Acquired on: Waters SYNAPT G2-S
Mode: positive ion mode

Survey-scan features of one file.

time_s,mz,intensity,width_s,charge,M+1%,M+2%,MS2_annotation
37,170.093,6.4e4,12,-,-,-,C7H12N3O2+
37,110.072,6.7e3,12,-,-,-,
42,182.080,3.2e4,29,-,-,-,
42,136.049,1.8e4,21,-,-,-,
42,140.069,1.3e4,20,-,-,-,
46,144.103,5.2e6,12,1,8,-,
46,138.055,1.0e5,12,-,-,-,
46,166.084,5.3e4,25,-,-,-,
46,114.067,4.6e4,21,1,6,30,
46,182.058,3.9e4,22,-,-,-,
46,141.066,2.1e4,12,-,-,-,
46,365.105,2.1e4,29,-,-,-,
46,116.107,6.7e3,12,-,-,-,
46,132.077,5.5e3,24,-,-,-,
46,110.060,5.3e3,29,-,-,-,
46,180.894,4.8e3,17,-,-,-,
46,349.109,4.4e3,17,-,-,-,
46,130.087,4.1e3,25,-,-,-,
51,153.066,1.3e5,13,-,-,-,
51,142.087,1.2e5,13,-,-,-,
51,217.154,2.4e4,25,-,-,-,
51,100.076,1.5e4,17,-,-,-,
51,128.071,1.1e4,22,-,-,-,
51,130.050,1.1e4,28,-,-,-,
51,231.097,1.1e4,13,-,-,-,
51,126.092,6.9e3,13,-,-,-,
51,125.071,6.6e3,22,-,-,-,
51,152.070,5.9e3,17,-,-,-,
51,156.077,5.7e3,29,-,-,-,
51,227.102,5.4e3,13,-,-,-,
51,101.060,4.9e3,20,-,-,-,
51,198.075,4.2e3,13,-,-,-,
51,112.051,3.8e3,17,-,-,-,
51,189.123,3.8e3,13,-,-,-,
54,218.138,1.8e4,12,-,-,-,
54,267.058,1.1e4,12,-,-,-,
54,144.066,1.1e4,12,-,-,-,
59,215.016,1.9e5,15,1,6,2,
59,236.998,1.7e4,15,-,-,-,
59,153.041,1.0e4,15,-,-,-,
59,221.092,8.0e3,15,-,-,-,
59,252.971,6.5e3,15,-,-,-,
63,211.071,2.9e4,20,1,10,-,
63,393.982,1.7e4,17,-,-,-,
63,423.007,1.0e4,12,-,-,-,
63,201.956,7.7e3,17,-,-,-,
63,240.108,7.6e3,20,-,-,-,
63,297.107,4.3e3,28,1,17,-,
66,167.056,1.2e5,20,1,8,-,
66,146.081,2.9e4,15,-,-,-,
66,110.035,1.5e4,20,-,-,-,
66,290.134,9.1e3,20,-,-,-,
66,312.116,6.5e3,20,1,18,-,
66,226.118,5.9e3,15,-,-,-,
66,165.066,5.2e3,25,-,-,-,
71,231.084,2.1e4,16,1,10,-,
71,160.108,1.9e4,16,-,-,-,
71,344.058,1.7e4,16,-,-,-,
71,136.076,1.7e4,16,-,-,-,
71,122.097,1.3e4,16,-,-,-,
71,165.055,9.4e3,16,-,-,-,
71,123.044,9.2e3,16,-,-,-,
71,119.050,8.8e3,16,-,-,-,
71,147.044,6.1e3,13,-,-,-,
71,116.107,4.5e3,16,-,-,-,
74,262.038,1.6e4,16,-,-,-,
74,139.003,1.4e4,16,-,-,-,
74,340.102,7.0e3,25,1,17,-,
74,112.051,6.0e3,16,-,-,-,
74,204.063,5.2e3,16,-,-,-,
74,306.001,4.7e3,28,-,-,-,
74,274.103,3.8e3,23,-,-,-,
79,136.062,1.1e4,16,-,-,-,
79,268.104,1.0e4,16,-,-,-,
79,365.173,7.4e3,13,-,-,-,
79,245.160,4.1e3,16,-,-,-,
82,241.154,4.5e4,32,1,14,2,
82,367.149,4.5e4,20,1,19,-,
82,136.040,2.1e4,20,-,-,-,
82,330.059,8.5e3,12,-,-,-,
82,389.131,5.6e3,20,1,21,-,
82,247.107,4.9e3,20,-,-,-,
87,153.066,2.4e5,15,1,7,-,
87,174.124,7.3e4,20,1,9,-,
87,173.079,2.2e4,15,-,-,-,
87,326.086,1.5e4,15,-,-,-,
87,110.061,5.7e3,15,-,-,-,
87,190.017,4.4e3,20,-,-,-,
87,137.060,3.9e3,15,-,-,-,
91,182.067,2.9e4,12,1,7,-,
91,144.066,1.4e4,16,-,-,-,
91,118.087,7.6e3,20,-,-,-,
91,166.050,6.4e3,16,-,-,-,
91,218.081,5.7e3,16,-,-,-,
94,276.143,6.8e4,15,1,12,-,
94,239.100,2.3e4,15,-,-,-,
94,257.113,1.7e4,15,1,13,-,
94,343.063,1.1e4,15,-,-,-,
94,149.023,5.8e3,12,-,-,-,
94,367.063,5.1e3,20,-,-,-,
94,112.076,4.3e3,20,-,-,-,
99,218.139,7.1e4,16,-,-,-,
99,260.149,4.1e4,16,-,-,-,
99,407.115,3.7e4,16,1,14,-,
99,203.082,3.6e4,16,-,-,-,
99,139.051,1.9e4,16,-,-,-,
99,221.092,1.8e4,16,1,13,-,C11H13N2O3+
99,175.087,1.7e4,16,-,-,-,
99,130.065,8.9e3,16,-,-,-,
99,157.076,7.2e3,16,-,-,-,
99,158.060,6.6e3,20,-,-,-,
99,122.025,5.8e3,12,-,-,-,
99,145.050,5.3e3,16,-,-,-,
99,423.088,5.2e3,12,-,-,-,
102,183.052,2.0e5,13,-,-,-,C6H7N4O3+
102,155.056,1.3e4,13,-,-,-,
102,150.092,6.9e3,17,-,-,-,
102,254.112,5.7e3,13,-,-,-,
102,379.085,5.5e3,17,-,-,-,
107,167.057,7.5e5,12,-,-,-,
107,120.081,1.3e5,13,-,-,-,C8H10N+
107,180.088,1.1e5,13,-,-,-,C7H10N5O+
107,262.164,5.3e4,20,-,-,-,
107,384.187,2.7e4,17,1,19,-,
107,384.114,2.3e4,17,-,-,-,
107,252.073,2.0e4,17,-,-,-,
107,288.144,1.8e4,13,-,-,-,
107,154.050,1.7e4,20,-,-,-,
107,357.103,1.2e4,12,-,-,-,
107,165.066,1.0e4,17,-,-,-,
107,201.074,6.0e3,17,-,-,-,
107,206.081,5.8e3,24,-,-,-,
107,137.045,5.5e3,29,-,-,-,
107,269.160,5.3e3,12,-,-,-,
107,366.176,5.0e3,17,-,-,-,
107,187.108,4.3e3,24,-,-,-,
107,169.061,4.0e3,17,-,-,-,
107,152.032,3.9e3,21,-,-,-,
111,290.160,1.3e5,17,-,-,-,
111,181.097,3.2e4,20,-,-,-,
111,247.107,3.1e4,25,-,-,-,
111,118.087,2.7e4,21,-,-,-,
111,340.102,2.4e4,21,-,-,-,
111,227.103,2.2e4,17,-,-,-,
111,166.086,1.7e4,17,-,-,-,
111,204.086,1.3e4,17,-,-,-,
111,230.080,1.2e4,20,-,-,-,
111,163.087,1.1e4,21,-,-,-,
111,211.108,9.8e3,38,-,-,-,
111,169.097,9.5e3,20,-,-,-,
111,192.102,9.2e3,21,-,-,-,
111,209.092,8.6e3,17,-,-,-,
111,375.223,8.3e3,13,-,-,-,
111,325.052,7.7e3,17,-,-,-,
111,192.066,7.7e3,17,-,-,-,
111,156.078,6.4e3,25,-,-,-,
111,245.098,5.8e3,25,-,-,-,
111,138.092,5.3e3,21,-,-,-,
111,150.056,4.6e3,25,-,-,-,
111,202.086,4.6e3,16,-,-,-,
111,204.066,4.5e3,42,-,-,-,
116,129.055,3.6e4,21,-,-,-,
116,170.080,2.2e4,12,-,-,-,
116,248.094,1.9e4,21,-,-,-,
116,148.112,1.9e4,12,-,-,-,
116,184.097,1.8e4,16,-,-,-,
116,303.095,1.8e4,24,-,-,-,
116,274.165,1.7e4,21,-,-,-,
116,217.105,1.6e4,16,-,-,-,
116,240.122,1.5e4,16,-,-,-,
116,130.050,1.4e4,21,-,-,-,
116,116.071,9.9e3,33,-,-,-,
116,194.118,9.7e3,16,-,-,-,
116,381.078,9.6e3,20,-,-,-,
116,107.049,7.8e3,16,-,-,-,
116,196.097,7.7e3,21,-,-,-,
116,255.084,6.7e3,24,-,-,-,
116,267.133,5.3e3,21,-,-,-,
116,164.107,5.3e3,21,-,-,-,
116,218.081,4.8e3,29,-,-,-,
116,126.055,4.7e3,12,-,-,-,
116,213.074,4.5e3,21,-,-,-,
116,253.117,4.2e3,29,-,-,-,
116,178.086,4.0e3,21,-,-,-,
116,224.128,3.8e3,41,-,-,-,
119,181.072,2.5e5,21,-,-,-,
119,207.111,1.7e5,17,-,-,-,
119,247.129,1.6e5,21,-,-,-,
119,201.123,9.2e4,17,-,-,-,
119,126.092,8.2e4,21,-,-,-,
119,121.029,6.2e4,21,1,9,-,
119,197.067,5.3e4,21,-,-,-,
119,132.045,2.8e4,17,-,-,-,
119,174.090,2.6e4,17,-,-,-,
119,206.045,2.6e4,29,-,-,-,
119,124.051,1.8e4,29,-,-,-,
119,229.118,1.6e4,17,1,27,-,
119,314.160,1.1e4,24,-,-,-,
119,269.111,9.8e3,25,-,-,-,
119,195.113,8.1e3,21,-,-,-,
119,238.107,5.6e3,24,-,-,-,
119,255.134,5.4e3,21,-,-,-,
119,172.097,4.8e3,29,-,-,-,
119,237.123,4.0e3,38,-,-,-,
119,155.070,4.0e3,12,-,-,-,
119,307.126,3.8e3,29,-,-,-,
119,369.080,3.8e3,29,-,-,-,
119,274.091,3.7e3,24,-,-,-,
123,188.071,1.6e6,16,-,-,-,
123,146.061,7.3e5,16,1,8,-,
123,144.081,2.2e5,17,-,-,-,
123,118.066,2.0e5,16,-,-,-,
123,205.097,1.4e5,16,-,-,-,C11H13N2O2+
123,316.175,6.0e4,12,-,-,-,
123,143.073,5.1e4,26,-,-,-,
123,151.038,4.4e4,29,-,-,-,
123,132.102,3.8e4,12,-,-,-,
123,344.206,3.8e4,16,-,-,-,
123,132.081,3.2e4,26,-,-,-,
123,115.055,2.0e4,37,-,-,-,
123,286.139,1.5e4,16,-,-,-,
123,160.076,1.4e4,16,-,-,-,
123,134.061,1.3e4,16,-,-,-,
123,130.066,1.2e4,16,-,-,-,
123,213.123,1.1e4,16,-,-,-,
123,171.064,1.0e4,24,-,-,-,
123,164.071,9.8e3,21,-,-,-,
123,197.092,9.0e3,16,-,-,-,
123,198.113,6.8e3,26,-,-,-,
123,117.071,6.8e3,21,-,-,-,
123,277.116,6.3e3,16,-,-,-,
123,145.063,4.8e3,24,-,-,-,
123,139.039,4.6e3,29,-,-,-,
123,292.154,4.4e3,17,-,-,-,
123,141.056,4.3e3,26,-,-,-,
123,111.044,4.2e3,34,-,-,-,
123,210.113,4.2e3,34,-,-,-,
123,189.126,3.7e3,33,-,-,-,
128,190.050,2.3e5,21,-,-,-,
128,162.055,8.7e4,13,-,-,-,
128,281.113,5.4e4,16,-,-,-,
128,114.092,3.5e4,24,-,-,-,
128,211.058,3.2e4,21,-,-,-,
128,147.044,2.6e4,21,-,-,-,
128,304.048,2.5e4,17,-,-,-,
128,235.108,2.3e4,12,-,-,-,
128,166.086,2.2e4,17,-,-,-,
128,209.128,1.7e4,21,-,-,-,
128,286.038,1.5e4,17,-,-,-,
128,185.080,1.5e4,21,-,-,-,
128,165.055,1.4e4,17,-,-,-,
128,127.039,1.2e4,24,-,-,-,
128,124.040,9.3e3,16,-,-,-,
128,324.144,7.6e3,25,-,-,-,
128,269.150,6.9e3,21,-,-,-,
128,153.055,6.8e3,29,-,-,-,
128,289.125,6.6e3,21,-,-,-,
128,183.113,6.3e3,29,-,-,-,
128,163.039,6.0e3,36,-,-,-,
128,194.081,6.0e3,38,-,-,-,
128,208.097,5.4e3,38,-,-,-,
128,169.134,4.3e3,21,-,-,-,
128,176.071,4.0e3,33,-,-,-,
128,261.123,3.9e3,21,-,-,-,
131,197.129,4.5e4,17,-,-,-,
131,317.120,1.8e4,21,-,-,-,
131,272.092,1.6e4,29,-,-,-,
131,273.094,1.0e4,34,-,-,-,
131,154.086,9.5e3,24,-,-,-,
131,193.050,7.8e3,21,-,-,-,
131,227.139,7.0e3,21,-,-,-,
131,403.156,6.4e3,17,-,-,-,
131,341.083,5.5e3,38,-,-,-,
131,357.115,5.0e3,12,-,-,-,
131,195.064,4.3e3,50,-,-,-,
131,205.048,4.1e3,42,-,-,-,
131,252.086,4.0e3,34,-,-,-,
131,278.103,3.8e3,26,-,-,-,
131,191.107,3.7e3,17,-,-,-,
136,340.175,4.6e4,17,-,-,-,
136,385.146,4.4e4,17,1,19,-,
136,399.126,2.7e4,17,-,-,-,
136,229.155,2.1e4,17,-,-,-,
136,393.078,1.5e4,26,-,-,-,
136,263.139,1.2e4,17,-,-,-,
136,179.070,1.2e4,17,-,-,-,
136,429.207,1.1e4,17,-,-,-,
136,387.161,7.8e3,29,-,-,-,
136,119.050,6.2e3,29,-,-,-,
136,225.124,6.2e3,24,-,-,-,
136,199.022,6.2e3,37,-,-,-,
136,325.125,5.4e3,17,-,-,-,
136,133.102,4.9e3,26,-,-,-,
136,227.126,4.3e3,21,-,-,-,
136,347.128,4.2e3,24,-,-,-,
136,276.085,3.7e3,37,-,-,-,
140,243.134,2.4e5,17,-,-,-,
140,266.138,2.0e5,24,-,-,-,
140,330.190,6.6e4,17,-,-,-,
140,395.094,4.5e4,17,1,18,-,
140,226.107,4.1e4,21,-,-,-,
140,207.065,2.1e4,17,-,-,-,
140,401.141,1.9e4,17,1,18,-,
140,219.063,1.7e4,17,-,-,-,
140,383.130,1.6e4,29,1,18,-,
140,137.060,1.1e4,38,-,-,-,
140,220.062,7.4e3,22,-,-,-,
140,276.125,4.6e3,34,-,-,-,
145,287.100,1.2e6,12,-,-,-,
145,118.066,4.6e5,16,-,-,-,
145,130.050,2.1e5,16,1,5,-,
145,177.055,1.1e5,16,1,10,-,
145,145.029,6.1e4,16,-,-,-,
145,248.091,3.8e4,16,-,-,-,
145,274.069,3.2e4,12,-,-,-,
145,136.076,3.2e4,16,-,-,-,
145,164.071,3.0e4,16,-,-,-,
145,129.066,2.9e4,16,-,-,-,
145,123.044,1.8e4,16,-,-,-,
145,147.077,1.7e4,16,-,-,-,
145,117.034,1.6e4,16,-,-,-,
145,186.055,1.5e4,12,-,-,-,
145,289.105,1.4e4,16,-,-,-,
145,152.071,1.4e4,25,-,-,-,
145,149.060,1.1e4,24,-,-,-,
145,219.112,9.2e3,25,-,-,-,
145,180.065,8.8e3,24,-,-,-,
145,220.097,5.9e3,21,-,-,-,
145,293.099,4.6e3,21,-,-,-,
145,467.189,4.2e3,24,-,-,-,
148,265.116,5.2e5,12,-,-,-,
148,156.102,1.7e4,21,-,-,-,
148,229.105,1.3e4,21,-,-,-,
148,267.120,1.3e4,37,-,-,-,
148,397.109,1.2e4,21,-,-,-,
148,196.095,1.1e4,41,-,-,-,
148,221.079,7.6e3,17,-,-,-,
148,332.076,7.1e3,17,-,-,-,
148,105.070,6.5e3,41,-,-,-,
148,237.074,5.7e3,34,-,-,-,
148,385.109,5.2e3,17,-,-,-,
152,283.115,4.6e4,24,-,-,-,
152,326.196,1.6e4,20,-,-,-,
152,146.060,1.0e4,29,-,-,-,
152,425.177,9.6e3,32,1,27,-,
157,302.196,1.6e5,13,1,15,-,
157,391.099,2.4e4,20,-,-,-,
157,316.211,1.3e4,20,-,-,-,
157,162.055,1.1e4,20,-,-,-,
157,282.170,7.7e3,42,-,-,-,
157,269.135,7.3e3,20,-,-,-,
157,427.192,5.1e3,20,-,-,-,
160,225.110,3.4e5,17,-,-,-,
160,135.044,1.2e5,17,-,-,-,
160,411.162,3.5e4,17,-,-,-,
160,232.058,2.3e4,17,-,-,-,
160,239.089,1.9e4,20,-,-,-,
160,381.116,1.8e4,17,-,-,-,
160,149.097,1.5e4,17,-,-,-,
160,107.050,1.1e4,17,-,-,-,
160,367.136,7.1e3,13,-,-,-,
160,205.086,7.0e3,17,-,-,-,
160,235.131,6.8e3,17,-,-,-,
160,167.107,6.6e3,17,-,-,-,
160,209.128,5.1e3,29,-,-,-,
160,107.086,4.9e3,34,-,-,-,
160,121.102,4.1e3,29,-,-,-,
160,279.084,3.9e3,13,-,-,-,
165,374.084,8.3e4,17,1,15,-,
165,211.144,7.7e4,22,-,-,-,
165,288.085,3.4e4,25,-,-,-,
165,130.066,3.3e4,25,-,-,-,
165,328.211,2.1e4,34,1,22,-,
165,334.091,2.0e4,22,-,-,-,
165,425.141,1.8e4,17,-,-,-,
165,369.151,1.4e4,17,-,-,-,
165,330.227,1.1e4,34,-,-,-,
165,254.100,1.1e4,17,-,-,-,
165,170.060,1.0e4,25,-,-,-,
165,373.147,7.3e3,25,-,-,-,
165,242.080,6.6e3,12,-,-,-,
165,191.106,5.1e3,29,-,-,-,
169,387.125,5.9e3,17,-,-,-,
169,220.097,4.9e3,20,-,-,-,
174,235.169,3.0e4,12,1,15,-,
174,199.021,2.7e4,15,-,-,-,
174,451.192,1.2e4,15,1,22,-,
174,177.127,1.0e4,20,-,-,-,
174,151.076,8.1e3,15,-,-,-,
174,109.065,7.8e3,15,-,-,-,
174,193.086,7.8e3,15,-,-,-,
174,206.080,7.6e3,29,-,-,-,
174,253.180,4.6e3,24,-,-,-,
174,409.109,4.4e3,24,-,-,-,
174,105.034,3.8e3,12,-,-,-,
177,285.184,4.4e4,24,-,-,-,C19H25O2+
177,249.110,9.9e3,17,-,-,-,
177,303.196,9.0e3,20,-,-,-,
177,167.070,8.1e3,20,-,-,-,
177,265.105,7.1e3,29,-,-,-,
